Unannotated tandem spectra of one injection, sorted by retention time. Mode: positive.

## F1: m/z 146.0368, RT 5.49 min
119.049:1000 91.055:215 122.019:144 72.081:110 120.053:39 124.015:31 112.112:30 99.044:26 129.139:22

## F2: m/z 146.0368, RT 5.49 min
119.049:1000 91.055:220 122.019:141 72.081:118 120.053:36 112.112:31 124.015:25 99.044:24 129.139:22

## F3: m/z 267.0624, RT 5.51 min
91.058:1000 93.037:833 136.062:545 77.042:534 105.073:453 75.027:446 73.047:418 152.057:273 59.032:214 248.992:211 158.997:202 119.089:196 98.976:177 97.102:163 250.107:161 150.991:161 165.055:161 61.011:159 79.022:151 116.986:125 111.117:124 245.229:121 133.104:121 193.002:115 204.102:109 136.075:102 147.120:100 114.074:95 177.007:93 161.135:88 132.981:87 69.071:83 206.981:82 175.151:77 202.086:77 143.002:77

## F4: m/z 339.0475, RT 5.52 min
226.080:1000 337.089:953 321.144:551 147.044:513 84.045:439 146.060:433 130.050:300 164.071:202 90.055:159 319.129:144 70.066:140 208.084:128 120.081:123 182.081:100 147.062:92 231.044:88 181.049:79 84.081:76 136.062:76 136.076:72 145.061:71 322.144:70 240.995:70 227.083:69 303.134:65 320.129:61 151.039:60 337.135:57 193.064:54 110.071:53 148.047:50 127.050:49 321.059:43 72.045:30 158.027:30 72.081:30

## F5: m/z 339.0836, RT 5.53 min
226.080:1000 337.089:789 147.044:450 321.144:426 84.045:358 146.060:322 130.050:238 164.070:170 319.130:139 208.084:135 90.055:131 70.066:99 181.049:87 227.084:83 320.132:79 120.081:78 84.081:72 145.061:71 136.062:65 151.038:61 85.029:60 322.145:60 231.043:59 182.081:57 321.059:54 303.132:50 148.047:50 337.135:45 240.996:43 136.075:43 88.040:40 110.071:28 129.103:27 177.007:26 102.055:25 55.018:25

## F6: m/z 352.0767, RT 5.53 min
186.022:1000 287.070:778 120.081:619 269.059:609 123.044:598 219.113:596 133.028:595 179.034:501 350.150:475 136.076:474 161.023:414 102.055:406 185.042:403 181.050:387 267.002:374 84.045:373 70.066:365 130.050:358 84.081:357 151.039:345 72.081:332 85.029:314 142.032:302 315.064:302 158.027:282 241.064:273 191.035:273 147.044:260 305.081:257 86.097:248 140.017:247 74.061:240 233.027:225 248.991:224 120.066:223 73.029:221

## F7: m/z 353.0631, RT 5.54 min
163.039:1000 164.070:934 182.081:780 181.049:255 110.061:153 136.076:136 133.028:124 151.039:116 179.034:109 147.044:96 161.023:96 186.021:90 85.029:88 120.081:88 185.041:88 126.055:87 191.038:87 123.044:86 219.112:79 84.045:75 269.059:73 272.064:72 226.044:69 70.066:64 165.054:63 135.044:61 128.071:61 248.992:56 130.050:56 267.003:54 72.081:54 327.093:51 192.039:51 319.128:51 134.036:50 136.062:49

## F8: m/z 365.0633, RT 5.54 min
203.053:1000 185.042:400 181.049:176 84.045:159 70.066:152 216.113:131 110.071:125 84.081:121 163.039:119 120.081:113 72.081:110 85.029:109 129.102:102 147.044:99 136.076:85 86.097:84 237.028:82 219.017:52 130.050:50 116.071:49 158.996:48 256.048:46 188.070:45 177.007:37 122.071:36 236.174:34 127.087:34 217.116:33 238.039:33 97.029:32 126.054:32 98.976:28 89.108:28 219.149:26 217.037:26 102.055:25

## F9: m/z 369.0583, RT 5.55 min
147.044:1000 252.072:750 179.034:547 181.050:338 70.066:260 165.055:218 136.076:196 84.045:184 163.039:159 177.054:155 161.071:136 149.059:112 123.044:111 72.081:110 84.081:110 85.029:105 170.081:100 253.075:96 234.062:93 182.081:93 135.044:88 161.023:86 237.028:84 142.050:82 208.099:72 130.050:55 136.061:53 127.087:53 110.071:52 112.076:51 117.055:51 69.034:49 97.029:49 156.077:49 86.097:47 155.081:46

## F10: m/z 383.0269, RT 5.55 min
252.072:1000 222.135:226 147.044:219 136.076:204 220.118:166 90.055:155 151.039:126 156.065:121 165.054:110 173.021:95 202.108:90 182.081:85 163.039:83 70.066:80 234.061:79 136.062:70 181.049:67 85.029:59 206.067:49 84.045:49 248.091:48 253.076:44 120.082:41 202.086:40 294.096:38 130.050:38 184.097:36 162.078:30 97.029:28 86.097:27 184.060:25 127.039:24 116.071:24 233.028:24 263.971:24 116.034:24

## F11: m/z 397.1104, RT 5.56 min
233.027:1000 397.109:704 163.039:654 136.076:246 181.049:229 247.017:214 70.066:205 234.030:203 164.042:196 120.081:169 84.045:136 147.044:124 236.089:96 185.021:94 85.029:86 104.071:86 127.039:83 130.050:82 265.028:80 97.029:78 235.031:70 259.017:63 266.088:56 145.049:53 235.055:40 279.076:34 137.079:32 237.029:32 257.033:31 86.097:31 72.081:31 267.134:30 69.034:30 190.085:29 84.081:27 103.039:27

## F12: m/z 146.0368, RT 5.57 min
119.049:1000 122.019:373 72.081:367 91.055:206 112.112:94 129.139:67 124.015:67 99.044:55 85.029:45 71.050:40 120.053:39 100.112:39 98.013:30 75.092:29 121.966:20

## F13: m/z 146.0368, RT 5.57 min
119.049:1000 72.081:381 122.019:375 91.055:208 112.112:100 129.139:74 124.015:72 99.044:63 85.029:54 100.112:54 71.050:46 120.053:35 75.092:32 98.013:28 58.066:25 84.081:23 107.018:22 126.008:22 97.008:21

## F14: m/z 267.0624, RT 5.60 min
91.058:1000 93.037:745 77.042:493 105.073:422 136.062:393 75.027:350 73.047:308 107.049:275 152.057:227 134.045:214 119.089:169 59.032:156 97.102:155 79.022:145 69.071:126 133.104:126 61.011:121 88.040:119 245.229:108 121.065:104 111.117:102 248.991:96 158.996:91 87.081:89 98.976:85 147.120:85 116.053:77 114.074:75 250.107:73 165.055:71 150.991:67 161.136:65 83.086:64 175.151:64 177.007:62 193.002:58

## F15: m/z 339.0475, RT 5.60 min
321.058:1000 337.089:533 226.080:247 159.005:170 322.061:152 147.044:138 146.060:116 84.045:104 130.050:83 185.042:73 321.139:56 90.055:53 70.066:51 85.029:42 164.070:41 319.129:33 84.081:28 110.071:27 181.049:26

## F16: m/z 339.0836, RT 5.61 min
321.058:1000 337.089:398 226.080:222 159.005:156 322.061:148 147.044:113 84.045:95 185.042:93 146.060:86 130.050:50 164.070:49 85.029:44 84.081:43 70.066:34 90.056:31 181.050:29 120.081:24 208.084:22 163.039:21 177.016:21 86.097:20

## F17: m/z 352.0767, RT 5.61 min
70.066:1000 84.045:901 85.029:820 186.021:807 123.044:731 130.065:708 179.034:707 136.076:668 219.113:644 86.097:638 269.059:574 120.081:568 84.081:566 133.028:560 272.065:541 191.036:514 158.997:511 130.050:499 181.049:479 72.081:457 287.069:452 193.043:443 350.152:439 73.029:438 129.102:438 185.042:435 219.017:426 237.028:426 97.029:411 182.034:261 93.037:260 267.002:259 217.049:254 127.039:253 200.045:251 102.055:248

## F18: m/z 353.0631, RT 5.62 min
164.071:1000 163.039:879 182.081:839 70.066:225 181.049:206 160.112:196 185.042:174 219.017:168 84.045:167 136.076:164 191.038:156 130.065:151 84.081:150 151.039:148 133.028:148 120.081:141 86.097:141 85.029:141 123.044:137 179.034:130 110.060:130 72.081:125 130.050:108 147.044:106 73.029:104 121.029:104 97.029:102 127.039:101 217.049:100 158.997:98 129.102:98 193.046:97 161.024:96 255.095:61 134.037:60 182.033:57

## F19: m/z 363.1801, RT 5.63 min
203.052:1000 185.042:473 361.146:432 86.097:326 70.066:276 85.029:267 216.113:253 361.108:207 72.081:193 200.068:188 237.028:179 343.098:179 128.014:174 219.017:168 317.121:159 163.039:158 344.103:157 84.081:156 84.045:149 97.029:144 88.040:143 181.050:116 317.088:100 147.044:73 110.072:66 136.076:63 201.036:63 130.050:61 185.013:57 177.007:55 90.055:53 281.080:53 158.996:52 127.039:52 154.086:52 129.102:48

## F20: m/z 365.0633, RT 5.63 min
203.053:1000 185.042:417 70.066:162 140.071:158 85.029:135 136.076:125 84.045:117 86.097:110 130.050:104 165.055:104 127.039:99 72.081:96 110.072:91 163.039:89 363.162:88 84.081:86 204.057:76 120.081:61 182.082:58 219.018:38 147.044:36 237.029:36 97.029:36 116.071:35 216.113:35 129.102:35 90.055:34 69.034:32 99.044:28 155.082:28 181.049:28 158.997:28 71.050:27 129.139:27 156.077:26 112.112:25

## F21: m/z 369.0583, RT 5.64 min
170.081:1000 165.055:390 142.086:385 84.045:337 294.097:240 136.076:235 147.044:202 248.091:195 182.081:145 188.092:132 130.050:109 171.085:98 179.034:86 124.076:81 252.073:70 70.066:67 202.087:66 140.071:63 123.044:61 208.987:60 134.045:56 180.992:53 85.029:49 166.058:48 295.101:41 181.050:38 119.050:36 143.090:34 116.071:32 163.039:31 96.081:29 58.066:28 97.029:25 86.097:24 249.093:23

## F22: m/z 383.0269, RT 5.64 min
252.073:1000 147.044:380 136.076:358 223.057:258 165.055:247 90.056:224 202.107:204 70.066:180 220.118:178 182.081:163 156.066:155 185.043:139 85.029:135 163.039:134 222.136:133 151.039:132 221.044:120 84.045:110 184.097:107 110.072:102 127.039:97 173.021:87 84.081:86 203.052:85 136.062:82 339.163:74 234.062:70 130.050:66 86.097:65 202.087:62 120.081:59 248.093:50 116.034:36 129.102:35 72.081:34 116.071:34

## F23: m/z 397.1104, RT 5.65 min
397.110:1000 203.053:104 233.027:66 163.039:36 235.058:24 70.066:19 247.019:19 181.049:15 136.076:13 234.030:12 147.044:11 236.090:10 85.029:10 84.045:9 120.081:9 84.081:9 204.056:8 164.042:8 185.021:7 104.071:5

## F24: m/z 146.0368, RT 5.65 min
119.049:1000 72.081:714 122.019:558 100.112:332 91.055:233 112.112:178 129.139:135 124.015:110 99.044:99 71.050:73 85.029:66 75.092:58 120.053:43 58.066:41 84.081:39 83.086:35 127.039:31 97.008:30 121.966:30 73.085:29 84.960:24 98.013:21 101.116:21 84.045:20

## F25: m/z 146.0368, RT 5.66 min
119.049:1000 72.081:659 122.019:483 100.112:291 91.055:214 112.112:174 129.139:126 124.015:98 99.044:67 85.029:61 75.092:56 71.050:53 120.053:37 83.086:37 97.008:31 73.085:29 58.066:28 84.081:26 121.966:25 127.039:21 84.045:21

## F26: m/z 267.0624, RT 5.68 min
107.049:1000 134.045:827 88.040:440 91.058:382 93.037:276 116.034:231 77.042:197 75.027:170 105.073:167 73.047:156 136.062:133 74.024:92 59.032:89 119.089:72 97.102:61 61.011:61 245.230:50 79.022:49 111.117:48 152.057:48 133.104:45 147.120:42 69.070:35 108.053:34 114.074:32 175.151:32 87.063:31 153.100:30 158.996:30 98.976:30 161.135:28 248.991:28 83.086:26 121.065:24 152.070:23 150.992:20

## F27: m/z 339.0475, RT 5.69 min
321.058:1000 337.090:545 226.080:430 147.044:306 84.045:148 159.006:142 322.062:98 130.050:96 84.081:88 146.060:85 85.029:81 70.066:79 321.143:61 97.065:60 107.049:59 176.071:57 185.042:57 164.071:57 163.039:47 72.081:44 158.060:43 136.076:41 195.065:40 166.086:37 177.055:25 86.097:24 90.055:23 319.130:22 151.039:22 110.072:22

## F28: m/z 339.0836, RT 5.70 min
321.058:1000 337.089:503 226.080:410 147.044:372 84.045:169 159.006:162 322.060:158 70.066:97 84.081:87 130.050:86 146.060:86 85.029:85 97.065:76 185.042:73 163.039:69 195.066:64 181.050:61 86.097:56 69.034:54 72.081:54 321.145:53 176.071:52 107.049:48 164.071:46 177.055:41 129.103:41 97.029:27 90.055:27 235.060:24 227.083:24 110.072:24 148.048:23

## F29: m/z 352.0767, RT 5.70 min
70.066:1000 85.029:773 86.097:612 84.081:568 191.038:489 72.081:450 84.045:438 272.065:430 186.022:425 123.044:416 133.029:408 177.055:394 136.076:389 179.034:383 130.050:377 219.018:354 120.081:347 204.067:325 158.997:320 110.071:209 69.034:208 151.039:193 269.059:193 159.077:191 147.044:188 97.029:171 182.033:167 116.071:165 161.024:163 177.007:161 153.091:159 163.039:157 267.004:145 242.054:144 241.064:138 129.102:137

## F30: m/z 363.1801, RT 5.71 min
203.052:1000 86.097:604 185.042:477 85.029:443 361.149:324 181.049:298 343.099:275 140.047:257 151.039:246 127.039:243 155.070:234 72.081:225 70.066:220 84.045:211 188.092:208 361.105:206 97.029:178 216.113:172 148.060:167 130.050:154 103.039:145 84.081:144 219.018:135 87.044:134 200.067:126 237.028:122 109.029:122 170.081:121 99.044:119 344.102:119 129.102:118 88.040:114 81.034:109 202.084:107 319.105:98 185.056:72

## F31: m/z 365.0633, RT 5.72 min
203.053:1000 185.042:399 85.029:301 127.039:281 70.066:231 103.039:167 97.029:152 87.045:121 130.050:116 136.075:102 116.071:101 84.081:97 140.071:95 237.028:89 151.039:88 319.107:87 219.017:81 69.034:81 109.028:77 148.060:76 72.081:75 81.034:74 83.049:72 223.108:70 204.056:69 84.045:65 181.050:63 129.102:62 110.071:61 99.044:39 86.097:39 188.091:39 337.117:38 156.077:37 120.081:36 127.086:36

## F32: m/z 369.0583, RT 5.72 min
170.081:1000 165.054:432 142.086:414 84.045:413 136.076:324 294.097:259 147.044:207 248.092:180 179.034:163 182.081:159 70.066:158 85.029:157 207.113:138 134.045:138 188.091:128 130.050:125 83.050:117 151.039:104 191.048:95 208.988:94 252.072:94 140.070:85 111.044:82 171.084:81 124.076:81 180.992:77 177.055:76 123.044:73 72.081:71 127.039:70 181.049:68 120.081:64 110.072:61 84.081:57 141.019:56 202.086:52

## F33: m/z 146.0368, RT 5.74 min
119.049:1000 91.055:230 122.019:198 72.081:190 100.113:106 112.112:51 129.139:37 124.015:35 120.053:35 99.044:33 83.086:29 85.029:25

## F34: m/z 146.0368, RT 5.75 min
119.049:1000 91.055:217 72.081:146 122.019:146 100.112:83 112.112:42 120.053:40 124.015:30 129.139:25 83.086:23 99.044:22

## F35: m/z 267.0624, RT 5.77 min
91.058:1000 107.049:971 93.037:798 134.045:782 77.042:505 75.027:480 105.073:477 73.047:440 136.062:438 88.040:431 59.032:231 150.991:227 98.976:226 158.996:217 193.002:213 116.034:209 119.089:199 116.986:196 248.992:159 61.011:153 245.229:151 206.981:144 97.102:141 177.007:140 79.022:135 111.117:134 133.104:131 132.981:116 174.991:104 74.024:101 114.074:94 147.120:91 175.151:88 83.086:78 69.070:77 87.063:74

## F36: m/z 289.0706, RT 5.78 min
267.002:1000 158.996:586 193.002:556 150.991:500 248.992:466 206.981:442 177.007:408 98.976:402 116.986:385 174.991:303 285.013:257 134.996:220 132.981:204 169.002:159 127.039:152 161.012:143 143.002:127 220.996:116 70.066:108 239.008:108 85.029:96 287.109:88 72.082:87 56.965:87 86.097:85 199.087:81 188.970:79 229.118:78 156.980:71 114.971:68 190.986:68 224.991:65 174.008:62 84.081:61 84.045:60 272.008:58

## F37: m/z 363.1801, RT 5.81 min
203.053:1000 185.042:474 151.039:427 361.148:374 147.044:315 86.097:288 317.121:277 361.105:253 343.101:202 70.066:193 85.029:158 127.039:145 344.103:136 71.050:128 188.092:126 216.113:123 72.081:121 318.125:120 155.070:118 110.071:117 84.045:114 84.081:111 319.107:107 158.996:105 237.028:102 219.017:101 177.008:99 267.002:99 97.029:91 98.976:90 244.057:88 337.116:87 185.056:61 181.050:54 275.110:54 69.034:51

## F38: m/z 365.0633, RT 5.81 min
203.053:1000 185.042:466 147.044:240 116.071:157 70.066:143 223.108:141 110.072:117 136.076:117 127.039:115 151.039:108 85.029:101 319.104:100 237.028:89 156.077:86 84.045:85 219.017:79 71.050:75 84.081:71 86.097:67 103.039:66 140.070:62 129.102:61 97.029:61 204.056:57 337.117:55 130.050:54 158.997:51 177.006:51 136.063:41 72.081:32 87.045:30 102.055:27 216.113:27 119.049:27 98.975:26 175.086:26

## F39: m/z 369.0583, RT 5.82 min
170.081:1000 147.044:493 165.055:440 84.045:433 142.086:415 136.076:333 294.097:252 191.049:193 182.081:185 151.039:176 144.065:170 248.092:160 70.066:151 188.091:150 130.050:133 85.029:122 122.009:112 179.034:106 140.070:96 127.039:95 120.081:92 119.049:90 124.076:87 171.084:83 123.044:82 84.081:80 126.055:78 72.081:77 110.071:73 90.055:72 202.087:71 86.097:42 129.102:41 367.099:39 116.071:37 181.049:33

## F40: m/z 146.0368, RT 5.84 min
119.049:1000 91.055:211 72.081:53 122.019:51 120.053:40

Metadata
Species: Glycine max
Mass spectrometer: Q Exactive
Method: positive ion mode, Q Exactive, MS2
Study: Glycine max (soybean)-MS2
